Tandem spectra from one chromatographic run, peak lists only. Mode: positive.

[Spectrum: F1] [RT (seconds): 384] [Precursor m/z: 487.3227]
mass/charge & Int. \\
133.085 & 0.32 \\
141.089 & 0.14 \\
191.142 & 0.15 \\
205.198 & 0.19 \\
228.191 & 0.14 \\
283.172 & 0.21 \\
327.256 & 0.17 \\
391.344 & 0.13 \\
442.174 & 0.15 \\
487.317 & 1.00 \\
//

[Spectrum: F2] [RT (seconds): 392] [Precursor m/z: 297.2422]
mass/charge & Int. \\
233.226 & 0.70 \\
234.230 & 0.19 \\
243.207 & 0.15 \\
251.238 & 0.17 \\
261.221 & 0.30 \\
263.236 & 0.16 \\
279.231 & 1.00 \\
280.232 & 0.17 \\
281.247 & 0.14 \\
297.240 & 0.58 \\
//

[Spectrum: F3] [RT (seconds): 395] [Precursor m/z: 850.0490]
mass/charge & Int. \\
319.931 & 0.07 \\
369.294 & 0.25 \\
427.207 & 0.08 \\
449.258 & 0.12 \\
471.237 & 0.33 \\
675.981 & 0.12 \\
695.981 & 0.06 \\
808.002 & 1.00 \\
809.006 & 0.17 \\
850.052 & 0.29 \\
//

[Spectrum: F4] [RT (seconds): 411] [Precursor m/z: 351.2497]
mass/charge & Int. \\
115.087 & 0.18 \\
133.099 & 0.10 \\
154.106 & 0.11 \\
184.068 & 0.11 \\
243.219 & 0.13 \\
291.212 & 0.11 \\
322.275 & 0.08 \\
333.290 & 0.08 \\
349.264 & 0.11 \\
351.246 & 1.00 \\
//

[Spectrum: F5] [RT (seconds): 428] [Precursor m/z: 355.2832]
mass/charge & Int. \\
95.015 & 0.16 \\
127.119 & 0.20 \\
294.225 & 0.14 \\
331.305 & 0.22 \\
332.312 & 0.17 \\
338.342 & 0.45 \\
339.351 & 0.19 \\
353.273 & 1.00 \\
353.320 & 0.17 \\
355.280 & 0.80 \\
//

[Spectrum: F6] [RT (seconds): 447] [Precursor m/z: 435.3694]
mass/charge & Int. \\
89.062 & 0.17 \\
133.086 & 0.32 \\
151.098 & 0.17 \\
161.122 & 0.14 \\
173.165 & 0.19 \\
177.111 & 0.24 \\
195.138 & 0.16 \\
221.140 & 0.17 \\
239.145 & 1.00 \\
284.268 & 0.21 \\
//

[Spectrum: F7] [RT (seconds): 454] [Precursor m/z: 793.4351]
mass/charge & Int. \\
133.086 & 0.02 \\
239.086 & 0.02 \\
673.487 & 0.09 \\
674.483 & 0.03 \\
713.546 & 0.04 \\
714.540 & 0.02 \\
715.557 & 0.02 \\
735.523 & 0.02 \\
791.554 & 0.02 \\
793.436 & 1.00 \\
//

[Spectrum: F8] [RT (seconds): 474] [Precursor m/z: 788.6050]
mass/charge & Int. \\
133.084 & 0.27 \\
175.151 & 0.07 \\
177.110 & 0.16 \\
184.076 & 0.14 \\
369.402 & 0.07 \\
388.364 & 0.07 \\
438.325 & 0.07 \\
727.533 & 0.07 \\
786.528 & 0.09 \\
788.605 & 1.00 \\
//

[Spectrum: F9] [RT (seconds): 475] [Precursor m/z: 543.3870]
mass/charge & Int. \\
259.154 & 0.05 \\
291.216 & 0.05 \\
299.154 & 0.05 \\
313.259 & 0.06 \\
333.188 & 0.08 \\
343.136 & 0.05 \\
463.396 & 0.09 \\
523.420 & 0.07 \\
541.372 & 0.60 \\
543.385 & 1.00 \\
//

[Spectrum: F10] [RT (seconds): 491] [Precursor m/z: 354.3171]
mass/charge & Int. \\
95.084 & 0.17 \\
97.046 & 0.17 \\
111.036 & 0.14 \\
118.083 & 0.17 \\
120.091 & 0.24 \\
148.085 & 0.17 \\
155.121 & 0.19 \\
324.326 & 0.14 \\
331.303 & 1.00 \\
354.321 & 0.21 \\
//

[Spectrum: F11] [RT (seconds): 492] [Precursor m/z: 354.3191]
mass/charge & Int. \\
99.058 & 0.13 \\
109.103 & 0.13 \\
127.093 & 0.20 \\
135.083 & 0.18 \\
200.116 & 0.12 \\
217.194 & 0.13 \\
230.144 & 0.17 \\
313.294 & 0.23 \\
331.302 & 1.00 \\
354.321 & 0.71 \\
//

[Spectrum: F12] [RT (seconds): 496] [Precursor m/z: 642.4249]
mass/charge & Int. \\
126.137 & 0.14 \\
133.089 & 0.25 \\
177.112 & 0.26 \\
265.167 & 0.14 \\
283.257 & 0.19 \\
463.268 & 0.19 \\
639.463 & 0.24 \\
639.949 & 0.16 \\
640.521 & 0.14 \\
642.430 & 1.00 \\
//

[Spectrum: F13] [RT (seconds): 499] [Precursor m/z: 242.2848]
mass/charge & Int. \\
183.147 & 0.05 \\
242.284 & 1.00 \\
//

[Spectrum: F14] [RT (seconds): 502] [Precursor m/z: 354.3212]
mass/charge & Int. \\
97.049 & 0.35 \\
99.059 & 0.31 \\
147.083 & 0.30 \\
149.082 & 0.23 \\
181.082 & 0.29 \\
303.270 & 0.24 \\
311.306 & 0.22 \\
331.304 & 1.00 \\
349.318 & 0.32 \\
354.318 & 0.80 \\
//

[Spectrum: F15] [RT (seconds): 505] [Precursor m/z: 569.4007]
mass/charge & Int. \\
79.056 & 0.02 \\
137.099 & 0.02 \\
147.113 & 0.02 \\
201.167 & 0.02 \\
205.158 & 0.02 \\
243.214 & 0.02 \\
280.258 & 0.06 \\
552.500 & 0.03 \\
567.424 & 0.09 \\
569.404 & 1.00 \\
//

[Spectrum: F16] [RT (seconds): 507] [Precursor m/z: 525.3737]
mass/charge & Int. \\
95.086 & 0.02 \\
132.107 & 0.02 \\
271.247 & 0.02 \\
290.284 & 0.02 \\
345.145 & 0.02 \\
505.429 & 0.02 \\
517.604 & 0.02 \\
522.578 & 0.02 \\
523.397 & 0.03 \\
525.377 & 1.00 \\
//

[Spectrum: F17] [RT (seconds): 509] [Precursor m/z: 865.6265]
mass/charge & Int. \\
123.121 & 0.15 \\
132.105 & 0.17 \\
184.131 & 0.15 \\
394.227 & 0.15 \\
443.280 & 0.15 \\
447.389 & 0.17 \\
603.323 & 0.17 \\
777.578 & 0.15 \\
863.590 & 0.22 \\
865.623 & 1.00 \\
//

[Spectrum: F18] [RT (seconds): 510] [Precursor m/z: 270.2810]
mass/charge & Int. \\
141.091 & 0.73 \\
225.026 & 1.00 \\
//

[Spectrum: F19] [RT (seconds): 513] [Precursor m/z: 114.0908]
mass/charge & Int. \\
96.041 & 0.17 \\
98.098 & 0.24 \\
114.089 & 1.00 \\
//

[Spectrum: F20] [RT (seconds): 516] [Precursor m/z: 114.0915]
mass/charge & Int. \\
97.087 & 0.15 \\
114.091 & 1.00 \\
//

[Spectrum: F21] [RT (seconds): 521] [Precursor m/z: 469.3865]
mass/charge & Int. \\
131.103 & 0.05 \\
135.120 & 0.05 \\
161.126 & 0.04 \\
177.126 & 0.04 \\
197.056 & 0.06 \\
215.185 & 0.05 \\
405.267 & 0.05 \\
467.222 & 0.05 \\
467.370 & 0.19 \\
469.382 & 1.00 \\
//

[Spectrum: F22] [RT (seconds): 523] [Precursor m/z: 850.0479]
mass/charge & Int. \\
319.931 & 0.06 \\
543.959 & 0.09 \\
563.976 & 0.06 \\
675.971 & 0.16 \\
676.988 & 0.06 \\
807.998 & 1.00 \\
808.997 & 0.24 \\
846.560 & 0.08 \\
847.619 & 0.12 \\
850.044 & 0.44 \\
//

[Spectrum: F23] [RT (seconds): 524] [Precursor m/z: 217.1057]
mass/charge & Int. \\
99.042 & 0.71 \\
124.085 & 1.00 \\
133.102 & 0.67 \\
//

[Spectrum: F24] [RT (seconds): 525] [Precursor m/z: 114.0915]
mass/charge & Int. \\
87.643 & 0.04 \\
114.090 & 1.00 \\
//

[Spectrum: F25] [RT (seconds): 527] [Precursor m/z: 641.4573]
mass/charge & Int. \\
166.092 & 0.03 \\
177.093 & 0.03 \\
199.219 & 0.03 \\
207.206 & 0.03 \\
233.179 & 0.04 \\
282.282 & 0.03 \\
441.294 & 0.03 \\
597.075 & 0.03 \\
639.480 & 0.05 \\
641.458 & 1.00 \\
//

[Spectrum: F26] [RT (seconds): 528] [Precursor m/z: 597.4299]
mass/charge & Int. \\
161.096 & 0.02 \\
173.116 & 0.02 \\
173.157 & 0.03 \\
233.181 & 0.02 \\
282.290 & 0.02 \\
310.314 & 0.03 \\
311.318 & 0.05 \\
349.258 & 0.02 \\
369.263 & 0.02 \\
597.431 & 1.00 \\
//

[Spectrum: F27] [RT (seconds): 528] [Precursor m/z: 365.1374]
mass/charge & Int. \\
151.098 & 0.18 \\
205.190 & 0.24 \\
223.115 & 0.18 \\
254.242 & 0.20 \\
284.297 & 0.46 \\
349.272 & 0.22 \\
349.301 & 0.18 \\
350.286 & 0.29 \\
363.192 & 0.18 \\
365.143 & 1.00 \\
//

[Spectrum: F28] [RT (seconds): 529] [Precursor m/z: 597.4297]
mass/charge & Int. \\
87.047 & 0.03 \\
115.073 & 0.04 \\
115.110 & 0.07 \\
173.158 & 0.11 \\
175.133 & 0.04 \\
207.135 & 0.03 \\
291.219 & 0.04 \\
309.213 & 0.03 \\
352.263 & 0.03 \\
597.434 & 1.00 \\
//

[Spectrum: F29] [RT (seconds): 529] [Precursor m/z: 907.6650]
mass/charge & Int. \\
105.072 & 0.01 \\
155.111 & 0.01 \\
243.211 & 0.01 \\
394.224 & 0.01 \\
413.262 & 0.01 \\
583.457 & 0.01 \\
634.426 & 0.01 \\
903.708 & 0.01 \\
905.663 & 0.02 \\
907.669 & 1.00 \\
//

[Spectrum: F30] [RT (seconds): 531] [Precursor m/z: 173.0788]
mass/charge & Int. \\
172.172 & 0.37 \\
173.075 & 1.00 \\
//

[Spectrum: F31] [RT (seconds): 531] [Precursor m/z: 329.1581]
mass/charge & Int. \\
173.954 & 0.05 \\
231.141 & 0.09 \\
286.180 & 0.13 \\
295.183 & 0.17 \\
307.268 & 0.21 \\
313.810 & 0.06 \\
327.251 & 0.37 \\
327.344 & 0.15 \\
329.160 & 1.00 \\
//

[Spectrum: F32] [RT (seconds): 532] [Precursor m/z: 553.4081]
mass/charge & Int. \\
107.072 & 0.05 \\
111.079 & 0.05 \\
118.098 & 0.06 \\
119.091 & 0.07 \\
181.126 & 0.05 \\
254.247 & 0.07 \\
262.252 & 0.05 \\
296.276 & 0.05 \\
551.367 & 0.07 \\
553.409 & 1.00 \\
//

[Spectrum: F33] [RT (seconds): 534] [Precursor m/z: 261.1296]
mass/charge & Int. \\
81.068 & 0.16 \\
261.127 & 1.00 \\
//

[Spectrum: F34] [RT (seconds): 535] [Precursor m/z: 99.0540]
mass/charge & Int. \\
98.065 & 0.14 \\
99.055 & 1.00 \\
99.401 & 0.03 \\
//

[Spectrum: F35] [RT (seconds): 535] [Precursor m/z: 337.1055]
mass/charge & Int. \\
125.092 & 0.15 \\
321.310 & 0.16 \\
335.246 & 0.10 \\
335.324 & 0.13 \\
337.107 & 1.00 \\
//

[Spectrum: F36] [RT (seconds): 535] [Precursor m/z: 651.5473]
mass/charge & Int. \\
85.104 & 0.25 \\
167.181 & 0.23 \\
227.238 & 0.56 \\
285.281 & 1.00 \\
286.281 & 0.25 \\
303.298 & 0.23 \\
337.108 & 0.23 \\
401.359 & 0.24 \\
648.473 & 0.24 \\
651.538 & 0.96 \\
//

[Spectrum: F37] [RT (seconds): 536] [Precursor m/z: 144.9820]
mass/charge & Int. \\
103.956 & 0.11 \\
121.966 & 0.89 \\
122.970 & 0.04 \\
131.959 & 0.08 \\
144.981 & 1.00 \\
//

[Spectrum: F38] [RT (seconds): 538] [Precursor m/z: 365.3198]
mass/charge & Int. \\
87.042 & 0.09 \\
105.067 & 0.09 \\
157.105 & 0.07 \\
187.005 & 0.10 \\
197.133 & 0.10 \\
203.125 & 0.07 \\
221.136 & 0.09 \\
280.216 & 0.09 \\
363.371 & 0.07 \\
365.321 & 1.00 \\
//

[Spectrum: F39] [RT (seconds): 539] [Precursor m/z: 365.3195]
mass/charge & Int. \\
117.096 & 0.19 \\
124.082 & 0.12 \\
145.100 & 0.19 \\
219.215 & 0.18 \\
225.162 & 0.13 \\
227.101 & 0.12 \\
233.230 & 0.13 \\
271.244 & 0.24 \\
363.172 & 0.13 \\
365.319 & 1.00 \\
//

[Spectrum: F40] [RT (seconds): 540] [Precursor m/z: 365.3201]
mass/charge & Int. \\
87.041 & 0.19 \\
109.105 & 0.15 \\
159.111 & 0.19 \\
185.124 & 0.13 \\
224.152 & 0.13 \\
239.173 & 0.15 \\
305.264 & 0.15 \\
337.278 & 0.12 \\
349.347 & 0.12 \\
365.324 & 1.00 \\
//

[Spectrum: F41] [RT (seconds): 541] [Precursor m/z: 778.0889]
mass/charge & Int. \\
227.201 & 0.18 \\
228.207 & 0.13 \\
281.251 & 0.11 \\
561.978 & 0.10 \\
693.990 & 1.00 \\
694.987 & 0.13 \\
736.037 & 0.25 \\
737.036 & 0.11 \\
775.592 & 0.09 \\
778.082 & 0.34 \\
//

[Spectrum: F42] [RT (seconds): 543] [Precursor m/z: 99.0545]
mass/charge & Int. \\
99.056 & 1.00 \\
//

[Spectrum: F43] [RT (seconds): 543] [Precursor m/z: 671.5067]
mass/charge & Int. \\
157.127 & 0.02 \\
175.134 & 0.04 \\
189.150 & 0.02 \\
233.170 & 0.03 \\
256.234 & 0.04 \\
274.167 & 0.02 \\
291.226 & 0.04 \\
367.227 & 0.02 \\
443.304 & 0.02 \\
671.504 & 1.00 \\
//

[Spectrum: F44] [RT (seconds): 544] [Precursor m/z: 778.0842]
mass/charge & Int. \\
281.245 & 0.24 \\
297.926 & 0.09 \\
449.964 & 0.11 \\
541.959 & 0.09 \\
561.970 & 0.16 \\
693.986 & 1.00 \\
694.997 & 0.13 \\
736.034 & 0.18 \\
776.578 & 0.09 \\
778.086 & 0.27 \\
//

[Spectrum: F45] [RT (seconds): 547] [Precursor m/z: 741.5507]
mass/charge & Int. \\
281.051 & 0.08 \\
299.065 & 0.20 \\
300.067 & 0.08 \\
301.062 & 0.12 \\
355.072 & 0.09 \\
359.028 & 0.11 \\
360.032 & 0.10 \\
415.034 & 0.10 \\
503.112 & 0.27 \\
741.549 & 1.00 \\
//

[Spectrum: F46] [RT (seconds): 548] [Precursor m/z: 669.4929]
mass/charge & Int. \\
118.097 & 0.03 \\
221.147 & 0.03 \\
229.226 & 0.03 \\
233.174 & 0.03 \\
313.205 & 0.02 \\
317.252 & 0.03 \\
355.085 & 0.03 \\
466.349 & 0.02 \\
567.382 & 0.03 \\
669.493 & 1.00 \\
//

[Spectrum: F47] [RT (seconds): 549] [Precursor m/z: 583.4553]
mass/charge & Int. \\
100.044 & 0.03 \\
111.081 & 0.04 \\
173.110 & 0.03 \\
279.199 & 0.04 \\
285.244 & 0.03 \\
339.295 & 0.03 \\
342.304 & 0.03 \\
414.257 & 0.04 \\
581.481 & 0.04 \\
583.455 & 1.00 \\
//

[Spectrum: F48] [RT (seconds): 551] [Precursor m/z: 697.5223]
mass/charge & Int. \\
115.078 & 0.10 \\
126.075 & 0.08 \\
160.131 & 0.10 \\
176.138 & 0.12 \\
177.121 & 0.08 \\
226.190 & 0.10 \\
281.251 & 0.09 \\
380.251 & 0.08 \\
695.479 & 0.13 \\
697.526 & 1.00 \\
//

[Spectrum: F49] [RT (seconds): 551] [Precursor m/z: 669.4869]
mass/charge & Int. \\
87.047 & 0.17 \\
90.062 & 0.17 \\
115.079 & 0.18 \\
197.228 & 0.23 \\
267.192 & 0.17 \\
271.226 & 0.18 \\
284.264 & 0.15 \\
299.287 & 0.16 \\
310.726 & 0.23 \\
669.494 & 1.00 \\
//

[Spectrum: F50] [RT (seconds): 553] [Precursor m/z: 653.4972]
mass/charge & Int. \\
87.046 & 0.04 \\
115.112 & 0.07 \\
173.152 & 0.12 \\
233.177 & 0.06 \\
261.175 & 0.04 \\
291.225 & 0.05 \\
307.246 & 0.05 \\
405.318 & 0.05 \\
635.385 & 0.04 \\
653.496 & 1.00 \\
//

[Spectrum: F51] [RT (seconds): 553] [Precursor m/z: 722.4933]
mass/charge & Int. \\
269.245 & 0.47 \\
327.078 & 0.27 \\
383.146 & 0.30 \\
439.203 & 0.34 \\
495.265 & 0.36 \\
496.261 & 0.16 \\
551.325 & 0.18 \\
607.390 & 0.53 \\
663.450 & 1.00 \\
664.463 & 0.36 \\
//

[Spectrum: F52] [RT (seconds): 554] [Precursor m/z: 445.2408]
mass/charge & Int. \\
149.029 & 0.27 \\
163.145 & 0.15 \\
167.036 & 0.21 \\
300.064 & 0.12 \\
313.162 & 0.09 \\
409.340 & 0.13 \\
430.091 & 0.10 \\
442.325 & 0.10 \\
443.331 & 0.09 \\
445.244 & 1.00 \\
//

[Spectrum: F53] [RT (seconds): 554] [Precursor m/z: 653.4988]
mass/charge & Int. \\
87.045 & 0.23 \\
117.091 & 0.16 \\
162.904 & 0.15 \\
175.135 & 0.33 \\
203.124 & 0.12 \\
233.154 & 0.17 \\
329.039 & 0.12 \\
379.354 & 0.12 \\
651.499 & 0.30 \\
653.489 & 1.00 \\
//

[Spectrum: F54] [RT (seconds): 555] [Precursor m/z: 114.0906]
mass/charge & Int. \\
113.075 & 0.11 \\
114.090 & 1.00 \\
//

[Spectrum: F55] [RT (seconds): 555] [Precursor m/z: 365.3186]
mass/charge & Int. \\
87.049 & 0.85 \\
123.117 & 0.73 \\
149.125 & 0.66 \\
157.101 & 0.62 \\
211.151 & 1.00 \\
251.171 & 0.60 \\
257.216 & 0.71 \\
261.255 & 0.73 \\
303.039 & 0.65 \\
350.287 & 0.65 \\
//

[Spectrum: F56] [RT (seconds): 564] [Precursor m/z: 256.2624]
mass/charge & Int. \\
152.081 & 0.14 \\
193.872 & 0.06 \\
211.125 & 0.18 \\
228.135 & 0.16 \\
256.261 & 1.00 \\
//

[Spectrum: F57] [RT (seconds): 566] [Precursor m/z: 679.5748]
mass/charge & Int. \\
116.114 & 0.22 \\
117.089 & 0.70 \\
127.148 & 0.21 \\
173.154 & 0.98 \\
175.133 & 0.58 \\
233.176 & 0.51 \\
255.268 & 0.31 \\
291.214 & 0.39 \\
313.308 & 1.00 \\
679.566 & 0.49 \\
//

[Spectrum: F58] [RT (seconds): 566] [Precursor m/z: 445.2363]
mass/charge & Int. \\
267.270 & 0.12 \\
353.333 & 0.19 \\
360.127 & 0.08 \\
365.239 & 0.14 \\
387.159 & 0.11 \\
387.197 & 0.14 \\
399.231 & 0.17 \\
443.289 & 0.15 \\
443.333 & 0.26 \\
445.236 & 1.00 \\
//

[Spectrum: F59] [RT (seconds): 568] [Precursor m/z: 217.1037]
mass/charge & Int. \\
162.983 & 0.67 \\
169.952 & 0.63 \\
175.100 & 1.00 \\
182.086 & 0.71 \\
//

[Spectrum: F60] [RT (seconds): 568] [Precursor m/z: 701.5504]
mass/charge & Int. \\
99.079 & 0.03 \\
117.089 & 0.03 \\
141.129 & 0.03 \\
153.101 & 0.03 \\
169.088 & 0.03 \\
199.204 & 0.03 \\
233.173 & 0.04 \\
698.989 & 0.06 \\
699.539 & 0.67 \\
701.552 & 1.00 \\
//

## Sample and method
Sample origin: Homo sapiens
MS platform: maXis
Preparation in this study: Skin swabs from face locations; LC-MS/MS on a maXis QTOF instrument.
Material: facial skin swab
Treatment: Colgate facial cleanser
Time: day 14, 24 hours after use
Data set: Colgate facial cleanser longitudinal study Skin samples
